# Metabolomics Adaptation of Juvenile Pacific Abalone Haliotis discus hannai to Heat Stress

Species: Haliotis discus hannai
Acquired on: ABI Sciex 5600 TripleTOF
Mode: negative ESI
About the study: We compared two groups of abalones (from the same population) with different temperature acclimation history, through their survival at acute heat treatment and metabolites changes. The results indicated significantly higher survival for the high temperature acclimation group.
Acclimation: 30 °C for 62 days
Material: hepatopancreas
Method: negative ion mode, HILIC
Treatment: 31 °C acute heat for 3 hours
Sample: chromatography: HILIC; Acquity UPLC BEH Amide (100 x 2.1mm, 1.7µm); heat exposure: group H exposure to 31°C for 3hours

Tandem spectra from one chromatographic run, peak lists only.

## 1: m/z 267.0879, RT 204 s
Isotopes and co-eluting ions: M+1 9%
92.025   2%
108.019   3%
135.032   100%

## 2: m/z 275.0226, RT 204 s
79.958   5%
92.025   2%
94.979   5%
108.021   2%
122.975   28%
135.032   100%
149.043   1%
267.075   5%

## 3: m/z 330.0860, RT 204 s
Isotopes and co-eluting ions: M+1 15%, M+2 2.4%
61.989   100%
135.029   1%
267.071   1%

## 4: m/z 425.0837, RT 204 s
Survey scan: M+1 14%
59.012   2%
59.973   1%
61.989   22%
111.976   2%
113.026   2%
135.032   30%
156.983   2%
189.001   2%
190.980   2%
233.001   100%
267.075   72%
275.001   3%
293.036   2%
365.032   8%

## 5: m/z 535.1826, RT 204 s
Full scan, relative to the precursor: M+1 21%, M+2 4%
135.031   4%
267.073   100%

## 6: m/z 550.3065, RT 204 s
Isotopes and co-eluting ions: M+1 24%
135.032   7%
267.071   100%
293.178   2%

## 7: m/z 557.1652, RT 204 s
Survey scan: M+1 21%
135.032   6%
267.073   100%
425.096   12%

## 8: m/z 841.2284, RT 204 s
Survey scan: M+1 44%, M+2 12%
135.031   4%
152.989   4%
267.073   100%
303.051   4%
305.053   13%
309.007   9%
425.102   9%
441.063   9%
557.131   75%
573.106   73%
573.298   4%
709.146   9%
775.381   4%
838.633   9%

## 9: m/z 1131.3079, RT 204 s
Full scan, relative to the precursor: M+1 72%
181.966   5%
266.235   5%
267.061   12%
304.050   5%
308.998   6%
441.048   6%
557.131   6%
573.116   12%
841.195   100%
844.156   6%
863.154   29%
863.646   6%
997.197   12%
1127.772   6%

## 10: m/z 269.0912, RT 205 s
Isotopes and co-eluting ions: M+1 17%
65.011   1%
80.024   1%
92.028   4%
93.027   2%
94.027   1%
108.021   4%
109.024   3%
110.025   2%
116.927   1%
122.974   1%
135.036   100%
136.034   39%
137.038   41%
149.052   1%

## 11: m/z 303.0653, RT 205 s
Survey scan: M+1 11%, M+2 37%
92.025   1%
108.021   2%
135.032   100%
151.026   6%
267.073   68%

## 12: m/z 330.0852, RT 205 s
45.994   2%
61.988   100%
135.034   2%
267.075   2%

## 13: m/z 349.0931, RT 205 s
61.990   13%
80.918   5%
92.027   4%
100.041   3%
108.027   1%
135.031   74%
144.065   5%
154.025   1%
157.015   1%
177.048   1%
191.107   1%
217.004   1%
248.963   1%
267.073   100%

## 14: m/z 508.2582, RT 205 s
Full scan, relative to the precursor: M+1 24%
122.980   7%
137.988   4%
140.016   7%
196.038   7%
214.049   4%
233.011   11%
240.109   7%
267.075   15%
267.201   78%
293.010   4%
293.173   42%
311.190   100%
365.048   4%
387.231   7%

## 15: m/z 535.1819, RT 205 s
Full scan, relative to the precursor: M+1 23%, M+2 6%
135.031   3%
267.075   100%

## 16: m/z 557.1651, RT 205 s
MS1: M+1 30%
135.031   3%
267.073   100%
425.087   6%

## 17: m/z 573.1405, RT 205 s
135.027   2%
168.040   1%
266.244   1%
267.068   100%
268.077   1%
269.075   4%
271.077   1%
305.045   5%
309.005   1%
425.107   1%
441.063   2%
486.221   1%
513.067   1%
557.138   16%

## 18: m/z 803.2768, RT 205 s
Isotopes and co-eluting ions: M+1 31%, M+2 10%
135.031   1%
267.073   100%
535.155   9%
633.128   2%

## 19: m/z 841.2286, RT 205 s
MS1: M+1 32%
152.991   4%
167.018   4%
205.971   4%
267.077   38%
267.767   4%
304.741   4%
305.048   14%
309.025   5%
441.048   9%
535.152   14%
573.103   100%
709.173   5%
803.250   5%
838.580   9%

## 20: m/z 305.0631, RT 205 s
59.017   2%
61.991   2%
66.010   2%
79.955   2%
92.031   2%
135.032   100%
136.030   4%
137.037   2%
151.035   4%
153.000   2%
168.035   2%
177.038   2%
267.073   67%
269.075   4%

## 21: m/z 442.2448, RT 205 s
78.031   4%
96.044   4%
122.978   5%
124.011   20%
135.041   5%
136.007   5%
151.026   5%
152.014   5%
173.989   5%
236.057   52%
267.073   100%
268.077   25%
269.068   5%
305.053   5%

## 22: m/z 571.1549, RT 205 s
151.026   3%
152.036   3%
168.022   3%
174.056   3%
175.042   3%
200.999   3%
217.037   3%
221.086   3%
223.003   3%
231.083   3%
236.050   3%
267.075   100%
303.048   23%
527.239   3%

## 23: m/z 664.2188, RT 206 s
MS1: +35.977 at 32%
78.958   2%
168.037   2%
266.206   2%
267.073   100%
268.052   2%
269.070   2%
303.046   27%
396.098   2%
501.284   2%
573.099   2%
604.258   2%
620.148   2%
633.121   2%
634.338   2%

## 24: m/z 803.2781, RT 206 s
266.258   1%
267.071   100%
535.161   9%

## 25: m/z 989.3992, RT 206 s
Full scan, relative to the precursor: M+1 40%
135.031   1%
267.075   56%
533.476   1%
535.155   100%
536.163   1%
628.216   32%
803.250   3%
869.160   1%
896.294   8%

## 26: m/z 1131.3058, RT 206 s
267.071   84%
506.005   17%
535.158   100%
557.145   17%
595.086   17%
628.205   50%
633.142   17%
731.102   17%
770.240   17%
841.179   34%
863.175   50%
896.294   17%
997.686   34%
1103.487   17%

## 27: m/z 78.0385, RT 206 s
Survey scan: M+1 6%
50.007   100%

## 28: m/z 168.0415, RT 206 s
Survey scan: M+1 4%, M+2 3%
64.972   1%
78.032   2%
78.986   1%
79.958   100%
80.965   3%
94.985   3%

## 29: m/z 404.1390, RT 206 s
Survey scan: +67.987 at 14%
135.031   34%
267.071   100%

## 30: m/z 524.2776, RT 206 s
96.007   6%
108.022   7%
113.048   6%
114.026   7%
115.088   6%
131.045   7%
135.036   14%
262.149   14%
267.075   100%
268.066   7%
294.108   7%
327.004   7%
386.999   7%
409.233   21%

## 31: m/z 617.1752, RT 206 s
129.051   6%
135.041   6%
152.994   21%
217.010   7%
267.071   14%
293.046   7%
349.061   100%
425.081   14%
457.234   29%
524.259   14%
557.128   48%
559.123   7%
573.278   7%
599.269   14%

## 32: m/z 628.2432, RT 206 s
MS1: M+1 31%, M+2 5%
135.034   2%
266.261   1%
267.075   100%

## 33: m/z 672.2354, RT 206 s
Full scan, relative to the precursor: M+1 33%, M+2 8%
267.073   100%

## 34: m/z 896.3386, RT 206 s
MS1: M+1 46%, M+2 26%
135.031   2%
266.247   2%
266.846   2%
267.071   100%
267.181   2%
267.811   2%
268.934   2%
269.052   2%
269.326   2%
269.813   2%
270.185   2%
535.152   52%
536.170   2%
628.195   5%

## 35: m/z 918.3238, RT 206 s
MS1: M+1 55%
267.071   8%
268.064   2%
320.219   2%
419.750   2%
443.208   2%
446.427   2%
515.374   2%
535.152   13%
557.131   100%
558.143   2%
628.212   2%
781.125   2%
825.221   2%
847.189   2%

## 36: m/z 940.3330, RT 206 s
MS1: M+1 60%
172.858   12%
267.078   76%
293.145   12%
326.024   12%
360.128   12%
428.184   12%
466.191   12%
533.735   12%
535.155   100%
557.145   41%
579.087   14%
803.207   14%
847.173   14%
880.107   14%

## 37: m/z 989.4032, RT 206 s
267.075   50%
535.152   100%
545.474   1%
553.492   1%
557.158   1%
578.143   1%
626.224   1%
628.205   39%
629.216   1%
655.069   1%
721.271   3%
803.239   6%
896.298   7%
929.094   1%

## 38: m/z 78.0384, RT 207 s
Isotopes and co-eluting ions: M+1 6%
41.993   86%
49.012   86%
51.028   100%
60.969   86%

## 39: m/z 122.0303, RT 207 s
51.023   6%
78.034   100%

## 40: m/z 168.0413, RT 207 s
78.036   5%
79.957   100%
80.964   2%

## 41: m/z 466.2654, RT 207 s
72.995   14%
78.037   32%
78.921   14%
122.025   16%
130.087   16%
135.031   32%
151.028   48%
168.037   16%
169.037   16%
183.109   32%
267.073   100%
268.096   16%
314.215   48%
466.261   16%

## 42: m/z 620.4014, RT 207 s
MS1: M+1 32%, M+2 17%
96.016   1%
140.014   2%
168.033   100%
183.018   14%
215.040   4%
267.073   5%
352.053   2%
560.108   1%

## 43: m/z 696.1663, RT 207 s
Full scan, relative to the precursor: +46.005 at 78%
168.035   100%
183.018   50%
267.080   50%
268.082   25%
296.006   50%
428.051   50%
441.031   25%
558.098   25%
559.151   50%
564.100   50%
573.083   25%
620.365   25%
651.288   25%
694.028   50%

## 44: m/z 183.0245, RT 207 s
42.001   100%
44.999   8%
57.977   8%
68.002   8%
69.010   29%
78.034   8%
79.038   29%
79.958   10%
80.960   8%
87.042   8%
97.005   55%
111.008   10%
112.020   10%
112.999   10%

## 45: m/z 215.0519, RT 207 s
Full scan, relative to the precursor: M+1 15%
41.998   100%
45.990   2%
50.003   2%
59.013   5%
61.987   5%
69.013   5%
85.005   3%
96.019   3%
97.004   69%
112.015   47%
112.998   5%
140.008   28%
152.028   5%
154.024   3%

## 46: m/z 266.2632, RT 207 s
59.015   33%
61.990   29%
65.995   29%
73.999   29%
78.034   100%
80.964   29%
87.004   29%
96.999   33%
112.012   33%
122.027   33%
135.023   33%
136.009   33%
150.016   33%
206.020   33%

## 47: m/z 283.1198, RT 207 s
59.016   15%
61.989   30%
109.009   8%
122.033   15%
123.016   8%
135.037   15%
149.055   8%
150.014   8%
151.025   100%
157.041   15%
163.020   8%
165.039   15%
193.025   8%
201.026   30%

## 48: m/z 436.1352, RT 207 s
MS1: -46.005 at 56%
78.998   1%
79.958   6%
80.916   1%
99.007   1%
105.088   1%
112.996   1%
118.981   1%
130.085   1%
151.007   1%
159.975   1%
168.031   100%
256.103   1%
267.082   1%
412.272   1%

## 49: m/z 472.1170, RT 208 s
96.012   29%
114.059   29%
122.022   29%
126.011   29%
129.055   29%
135.028   33%
138.059   29%
139.093   29%
168.044   33%
267.078   100%
280.028   33%
412.061   67%
412.187   67%
440.314   33%

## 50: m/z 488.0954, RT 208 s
61.990   25%
79.957   21%
80.918   21%
112.081   21%
122.983   25%
135.031   100%
157.017   50%
233.001   25%
267.069   75%
269.075   25%
289.057   100%
296.010   100%
423.192   25%
428.066   25%

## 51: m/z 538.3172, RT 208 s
79.958   7%
108.043   7%
121.024   7%
168.035   100%
198.994   9%
267.071   17%
268.071   9%
269.080   9%
289.047   9%
334.012   9%
401.028   9%
488.306   9%
494.187   9%
500.247   9%

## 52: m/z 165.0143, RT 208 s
42.001   50%
59.017   43%
63.964   50%
74.990   50%
117.035   43%
122.006   100%
149.004   50%

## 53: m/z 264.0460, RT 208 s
59.019   33%
61.990   33%
63.965   29%
69.050   29%
78.034   100%
80.965   29%
92.060   29%
115.011   29%
120.958   29%
122.022   67%
133.015   29%
146.064   29%
178.046   33%
192.054   33%

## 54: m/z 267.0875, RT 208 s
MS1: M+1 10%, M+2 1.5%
92.024   2%
108.021   3%
135.031   100%

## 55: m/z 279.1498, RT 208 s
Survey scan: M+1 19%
59.016   2%
61.988   3%
65.014   2%
79.959   1%
92.025   4%
107.052   1%
108.025   2%
115.089   4%
119.050   2%
135.031   100%
163.007   1%
174.045   2%
201.039   1%
267.075   4%

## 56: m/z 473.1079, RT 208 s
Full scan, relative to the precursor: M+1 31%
96.958   33%
111.008   29%
121.831   29%
122.012   33%
127.053   33%
128.038   33%
139.028   33%
140.006   100%
168.042   67%
183.017   100%
267.071   67%
277.213   67%
375.048   33%
429.226   67%

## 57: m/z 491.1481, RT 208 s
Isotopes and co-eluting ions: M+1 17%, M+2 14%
59.014   7%
61.017   6%
61.991   7%
78.962   7%
112.986   7%
122.977   15%
139.999   15%
153.000   15%
168.035   7%
171.006   100%
267.080   15%
349.059   22%
417.071   7%
473.242   7%

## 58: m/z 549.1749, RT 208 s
79.950   33%
97.008   33%
140.006   67%
168.039   33%
183.015   33%
267.075   67%
280.976   33%
323.171   67%
352.230   33%
365.038   100%
407.016   33%
408.023   33%
412.058   33%
491.120   67%

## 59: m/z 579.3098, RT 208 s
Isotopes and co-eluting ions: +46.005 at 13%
92.963   21%
122.974   25%
126.908   25%
139.999   25%
168.028   25%
267.068   25%
311.170   50%
365.030   25%
445.128   25%
447.066   25%
491.133   25%
519.149   25%
535.236   25%
549.143   100%

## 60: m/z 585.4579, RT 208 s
116.005   29%
118.977   29%
131.066   29%
132.864   29%
140.006   29%
209.111   33%
228.080   33%
425.235   67%
439.235   33%
525.334   33%
541.239   67%
541.425   33%
567.324   33%
579.283   100%
